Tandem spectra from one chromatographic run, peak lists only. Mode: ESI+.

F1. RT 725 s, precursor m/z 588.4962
m_z: [221.1218,276.1506,335.1819,350.2689,352.2495,559.2625,585.3026,585.3374,586.5562,588.4882]
intensity: [0.07,0.09,0.08,0.07,0.08,0.07,0.07,0.10,0.10,1.00]

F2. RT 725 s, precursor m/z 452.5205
m_z: [329.1318,347.1582,369.9745,405.3259,412.8979,413.2579,449.2937,450.4263,450.7305,452.5151]
intensity: [0.06,0.06,0.07,0.06,0.06,0.08,0.06,0.07,0.07,1.00]

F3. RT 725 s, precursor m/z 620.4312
m_z: [344.9183,379.1884,553.4275,577.2763,604.4418,617.3311,618.3505,618.4141,618.4983,620.4302]
intensity: [0.11,0.27,0.12,0.12,0.17,0.11,0.13,0.11,0.14,1.00]

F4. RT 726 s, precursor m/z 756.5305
m_z: [282.3165,430.9087,620.4219,621.4280,689.4470,690.4677,694.4446,752.5363,753.5380,756.5247]
intensity: [0.04,0.04,0.11,0.06,0.03,0.04,0.03,0.05,0.07,1.00]

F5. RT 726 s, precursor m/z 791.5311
m_z: [537.3035,538.3016,651.4312,757.0252,757.5134,758.0294,787.5562,789.4556,789.5383,791.5298]
intensity: [0.40,0.25,0.11,0.11,0.13,0.11,0.11,0.13,0.22,1.00]

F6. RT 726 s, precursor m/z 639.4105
m_z: [271.0842,282.3199,302.9103,308.2590,532.3022,569.3029,633.9881,636.5564,637.4037,639.4053]
intensity: [0.08,0.08,0.09,0.09,0.08,0.17,0.09,0.11,0.36,1.00]

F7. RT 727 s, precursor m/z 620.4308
m_z: [283.3188,286.2527,352.2488,365.1708,508.5311,601.5847,617.4302,617.4733,618.4231,620.4261]
intensity: [0.06,0.05,0.09,0.06,0.05,0.05,0.15,0.12,0.12,1.00]

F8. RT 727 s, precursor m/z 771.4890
m_z: [158.9624,226.9525,362.9178,491.2970,637.4041,701.3860,705.5941,767.6036,768.6177,771.4856]
intensity: [0.14,0.14,0.16,0.26,0.19,0.12,0.12,0.17,0.12,1.00]

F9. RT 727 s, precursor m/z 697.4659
m_z: [226.9516,247.8321,430.9088,498.9128,629.3833,632.4309,633.4294,663.4990,694.4653,697.4637]
intensity: [0.08,0.07,0.08,0.08,0.06,0.15,0.08,0.06,0.16,1.00]

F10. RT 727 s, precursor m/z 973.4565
m_z: [226.9543,583.2503,633.4219,837.4781,838.4897,839.4925,907.4684,908.4830,970.6671,973.4470]
intensity: [0.21,0.24,0.14,1.00,0.41,0.20,0.22,0.13,0.13,0.17]

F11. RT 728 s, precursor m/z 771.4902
m_z: [226.9500,430.9089,491.3154,633.4249,672.6400,705.4619,751.5732,768.5621,769.4352,771.4868]
intensity: [0.17,0.20,0.14,0.20,0.12,0.18,0.13,0.13,0.15,1.00]

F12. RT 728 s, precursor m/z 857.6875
m_z: [305.1784,309.2066,537.2970,756.5726,791.5222,792.5306,793.5497,854.7404,855.6631,857.6844]
intensity: [0.12,0.13,0.21,0.16,1.00,0.51,0.13,0.19,0.31,0.51]

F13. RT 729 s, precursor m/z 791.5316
m_z: [145.0467,187.0605,205.0704,227.0524,285.0989,537.3004,538.3043,756.5247,789.5456,791.5281]
intensity: [0.01,0.01,0.01,0.01,0.01,0.16,0.06,0.01,0.01,1.00]

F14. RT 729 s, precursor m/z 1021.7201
m_z: [294.9426,325.0539,449.9199,515.3488,750.5159,751.5155,865.5121,952.6781,1018.7087,1021.7119]
intensity: [0.04,0.04,0.05,0.04,0.05,0.05,0.04,0.04,0.05,1.00]

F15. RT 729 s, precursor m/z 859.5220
m_z: [537.3054,755.5710,756.5734,791.5243,792.5296,793.5270,856.6660,856.7355,857.6814,859.5333]
intensity: [0.35,0.18,0.15,1.00,0.56,0.15,0.11,0.13,0.29,0.36]

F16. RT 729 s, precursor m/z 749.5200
m_z: [399.2786,495.2889,496.2982,653.4332,655.5461,683.4269,745.6081,746.8444,747.8427,749.5132]
intensity: [0.08,0.33,0.18,0.08,0.09,0.10,0.09,0.29,0.13,1.00]

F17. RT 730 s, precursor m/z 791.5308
m_z: [311.2563,537.3030,538.3039,651.4343,756.5281,757.0311,757.5209,789.5632,789.6531,791.5298]
intensity: [0.03,0.13,0.05,0.02,0.05,0.04,0.02,0.02,0.02,1.00]

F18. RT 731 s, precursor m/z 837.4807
m_z: [226.9496,581.2325,582.2334,583.2516,584.2507,585.2468,833.6599,835.5642,835.5830,837.4764]
intensity: [0.05,0.14,0.08,0.29,0.10,0.06,0.03,0.04,0.03,1.00]

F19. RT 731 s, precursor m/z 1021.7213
m_z: [247.0935,291.2617,306.9142,309.2777,379.2702,557.2933,671.5420,819.6590,1017.7511,1021.7151]
intensity: [0.06,0.06,0.05,0.05,0.06,0.06,0.06,0.06,0.08,1.00]

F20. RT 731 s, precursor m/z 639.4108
m_z: [139.0700,226.9609,256.9604,395.1831,569.3221,623.4694,636.4305,636.4873,637.4092,639.4066]
intensity: [0.09,0.08,0.09,0.08,0.17,0.09,0.09,0.20,0.37,1.00]

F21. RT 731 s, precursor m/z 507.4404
m_z: [238.1534,238.2455,333.2252,381.2611,436.2345,437.2362,441.2941,464.2724,504.8180,507.4408]
intensity: [0.09,0.09,0.11,0.09,0.09,0.14,0.16,0.09,0.09,1.00]

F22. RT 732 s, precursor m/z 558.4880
m_z: [242.9877,265.2706,274.1179,325.2018,430.4679,437.1708,488.4530,491.2412,515.3103,558.4851]
intensity: [0.05,0.05,0.05,0.06,0.05,0.05,0.07,0.09,0.12,1.00]

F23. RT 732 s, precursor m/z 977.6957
m_z: [309.2772,583.2508,837.4758,838.4855,839.4875,840.4854,841.4838,907.4812,975.4681,977.6901]
intensity: [0.04,0.08,0.05,0.06,0.16,0.07,0.05,0.04,0.07,1.00]

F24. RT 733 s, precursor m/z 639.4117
m_z: [157.0752,311.2965,423.0591,570.3035,576.4860,618.4274,636.4292,637.4055,637.4823,639.4099]
intensity: [0.09,0.10,0.08,0.09,0.11,0.08,0.15,0.23,0.09,1.00]

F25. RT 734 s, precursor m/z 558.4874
m_z: [142.9403,195.0942,284.2698,306.2939,311.3056,433.3295,494.4793,537.5273,555.3790,558.4847]
intensity: [0.03,0.03,0.03,0.03,0.04,0.03,0.04,0.03,0.04,1.00]

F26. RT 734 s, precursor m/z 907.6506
m_z: [494.5688,539.2397,837.4785,838.4821,839.4901,840.4983,903.5774,904.5707,905.4602,907.6459]
intensity: [0.08,0.07,0.35,0.23,0.41,0.09,0.10,0.09,0.38,1.00]

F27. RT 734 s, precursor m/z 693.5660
m_z: [558.4899,561.3857,622.4277,629.3751,690.4872,690.7894,691.4744,691.5231,691.7945,693.5621]
intensity: [0.14,0.12,0.11,0.12,0.13,0.16,0.15,0.13,0.12,1.00]

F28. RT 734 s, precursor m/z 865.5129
m_z: [583.2584,592.2755,609.2572,610.2650,729.5187,861.5383,862.6619,863.4811,863.6309,865.5044]
intensity: [0.17,0.15,0.17,0.17,0.15,0.15,0.16,0.26,0.33,1.00]

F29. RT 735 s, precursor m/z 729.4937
m_z: [219.2086,226.9541,475.2661,663.4188,664.4352,685.4371,686.4335,727.4597,727.5673,729.4903]
intensity: [0.04,0.05,0.05,0.06,0.06,0.06,0.07,0.31,0.07,1.00]

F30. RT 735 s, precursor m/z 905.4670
m_z: [226.9503,583.2471,591.2599,837.4787,838.4742,839.4911,840.4923,902.5886,903.5643,905.4650]
intensity: [0.17,0.44,0.21,1.00,0.70,0.82,0.22,0.19,0.16,0.61]

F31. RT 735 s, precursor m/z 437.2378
m_z: [184.8847,186.2212,189.1605,301.1744,320.8601,434.2895,435.2000,435.2706,437.2336]
intensity: [0.06,0.08,0.07,0.07,0.09,0.07,0.06,0.11,1.00]

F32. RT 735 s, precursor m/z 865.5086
m_z: [226.9495,566.8812,583.2449,609.2727,610.2662,729.4859,730.5135,863.5029,863.6191,865.5068]
intensity: [0.12,0.16,0.22,0.28,0.13,0.24,0.14,0.12,0.92,1.00]

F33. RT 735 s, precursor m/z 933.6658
m_z: [226.9529,309.2746,310.2776,664.4507,665.4412,729.4904,823.6694,865.5083,931.7839,933.6642]
intensity: [0.05,0.05,0.06,0.04,0.09,0.07,0.04,0.12,0.05,1.00]

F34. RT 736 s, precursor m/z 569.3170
m_z: [158.9626,226.9617,265.9579,362.9250,522.5698,524.5893,567.3245,567.4518,567.6218,569.3147]
intensity: [0.16,0.15,0.09,0.21,0.15,0.08,0.08,0.10,0.08,1.00]

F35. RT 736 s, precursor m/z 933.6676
m_z: [226.9521,309.2770,310.2794,863.4890,865.5085,929.7217,930.7216,931.6218,931.7098,933.6634]
intensity: [0.02,0.03,0.01,0.01,0.02,0.03,0.02,0.01,0.02,1.00]

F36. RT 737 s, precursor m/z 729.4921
m_z: [498.3141,685.4326,686.4401,687.4353,725.5162,726.5219,727.4684,727.5172,727.7744,729.4845]
intensity: [0.24,0.37,0.16,0.20,0.56,0.69,1.00,0.50,0.15,0.35]

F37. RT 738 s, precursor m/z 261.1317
m_z: [173.1010,214.1577,218.1576,259.0698,259.1115,259.1660,261.1295]
intensity: [0.04,0.04,0.05,0.04,0.05,0.04,1.00]

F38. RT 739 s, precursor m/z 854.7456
m_z: [283.2634,431.3095,449.2868,501.3515,550.5054,651.4151,755.5859,839.6790,851.6027,854.7481]
intensity: [0.43,0.35,0.39,0.47,0.42,0.39,0.75,0.34,0.56,1.00]

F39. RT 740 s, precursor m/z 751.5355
m_z: [243.0800,469.2778,495.2921,496.2978,497.3033,498.3147,523.3219,747.8430,749.5185,751.5307]
intensity: [0.03,0.08,0.06,0.04,0.09,0.03,0.04,0.03,0.13,1.00]

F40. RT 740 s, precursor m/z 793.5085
m_z: [299.0741,469.2758,470.2784,497.3073,498.3072,725.5155,726.5182,727.5229,728.5125,791.5344]
intensity: [0.06,0.12,0.05,0.12,0.08,1.00,0.33,0.15,0.05,0.05]

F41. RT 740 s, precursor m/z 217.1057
m_z: [74.0021,136.8839,215.0737,215.1263,217.1033]
intensity: [0.06,0.05,0.05,0.31,1.00]

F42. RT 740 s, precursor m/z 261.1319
m_z: [59.9427,162.8108,256.0801,259.0442,259.0798,259.1097,259.1563,261.1299]
intensity: [0.05,0.05,0.05,0.06,0.12,0.08,0.06,1.00]

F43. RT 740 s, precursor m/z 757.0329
m_z: [179.0693,263.1283,620.4332,622.5294,651.4197,752.5363,753.5355,754.5423,755.4516,757.0284]
intensity: [0.10,0.10,0.09,0.09,0.09,0.23,1.00,0.45,0.24,0.88]

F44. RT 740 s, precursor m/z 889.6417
m_z: [608.2895,725.5193,751.5309,752.5337,753.5350,885.5767,886.6016,887.5797,887.6705,889.6366]
intensity: [0.04,0.04,0.22,0.06,0.06,0.08,0.07,0.04,0.07,1.00]

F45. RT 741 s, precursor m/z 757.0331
m_z: [173.0777,267.1927,496.2997,497.3095,752.5331,753.5403,754.5401,754.6658,755.4489,757.0274]
intensity: [0.04,0.04,0.05,0.07,0.37,1.00,0.47,0.04,0.07,0.41]

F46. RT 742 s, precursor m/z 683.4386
m_z: [249.2507,359.2210,379.3013,392.2988,447.2397,516.3712,646.4492,679.4521,680.6001,683.4314]
intensity: [0.06,0.06,0.07,0.08,0.08,0.07,0.06,0.06,0.08,1.00]

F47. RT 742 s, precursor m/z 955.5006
m_z: [299.0698,497.3038,535.2843,538.3059,751.5329,752.5389,753.5461,909.4833,910.4986,953.7501]
intensity: [0.16,0.15,0.16,0.16,1.00,0.72,0.15,0.60,0.38,0.16]

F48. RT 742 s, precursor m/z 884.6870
m_z: [309.2811,310.2824,533.2476,607.2911,608.2921,751.5316,752.5370,753.5325,882.6785,884.6860]
intensity: [0.26,0.11,0.12,0.12,0.14,1.00,0.51,0.11,0.07,0.20]

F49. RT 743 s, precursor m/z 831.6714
m_z: [226.9515,251.1997,349.2328,377.2642,523.4724,617.4790,631.4877,828.6468,829.6688,831.6675]
intensity: [0.07,0.09,0.07,0.07,0.12,0.09,0.07,0.09,0.07,1.00]

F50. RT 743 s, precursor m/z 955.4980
m_z: [497.3103,535.2739,538.3066,751.5352,752.5361,753.5326,909.4926,909.5070,910.4910,953.6387]
intensity: [0.24,0.21,0.12,1.00,0.34,0.20,0.15,0.37,0.14,0.13]

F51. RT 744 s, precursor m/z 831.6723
m_z: [277.1344,310.9758,349.2375,377.2637,449.2903,519.3738,546.4608,617.4757,618.4830,831.6702]
intensity: [0.14,0.14,0.16,0.16,0.16,0.14,0.15,0.26,0.12,1.00]

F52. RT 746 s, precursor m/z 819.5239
m_z: [497.3057,751.5341,752.5355,753.5396,773.5186]
intensity: [0.06,1.00,0.35,0.11,0.04]

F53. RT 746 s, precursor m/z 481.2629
m_z: [133.0966,239.1588,258.2828,275.1136,437.5032,478.2748,478.5317,479.2445,481.2612]
intensity: [0.07,0.07,0.06,0.07,0.09,0.07,0.05,0.08,1.00]

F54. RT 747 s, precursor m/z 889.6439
m_z: [495.2898,497.3099,607.2793,751.5338,752.5343,753.5365,885.6014,886.5861,887.6938,889.6366]
intensity: [0.07,0.14,0.08,1.00,0.73,0.22,0.07,0.10,0.07,0.25]

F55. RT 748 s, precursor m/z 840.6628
m_z: [226.9496,309.2781,497.3151,583.2512,702.8688,777.5491,778.5551,837.4802,838.4859,840.6643]
intensity: [0.66,0.75,0.43,1.00,0.45,0.97,0.44,0.96,0.66,0.84]

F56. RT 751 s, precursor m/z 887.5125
m_z: [466.5380,475.3270,495.2910,608.3061,751.5323,752.5306,753.5413,778.5447,883.6760,884.6895]
intensity: [0.08,0.08,0.07,0.06,1.00,0.51,0.11,0.06,0.10,0.08]

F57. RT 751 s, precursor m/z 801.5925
m_z: [226.9502,311.2544,312.2620,313.2663,431.9095,549.4835,551.5043,799.4778,799.6349,801.5831]
intensity: [0.06,0.11,0.08,0.11,0.06,0.06,0.06,0.11,0.07,1.00]

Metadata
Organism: Cyanobacteria
Mass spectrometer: maXis
Preparation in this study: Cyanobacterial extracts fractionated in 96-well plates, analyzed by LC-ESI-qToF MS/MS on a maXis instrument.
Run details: method: LC-ESI-qToF MS/MS, maXis
Data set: Cyanobacteria
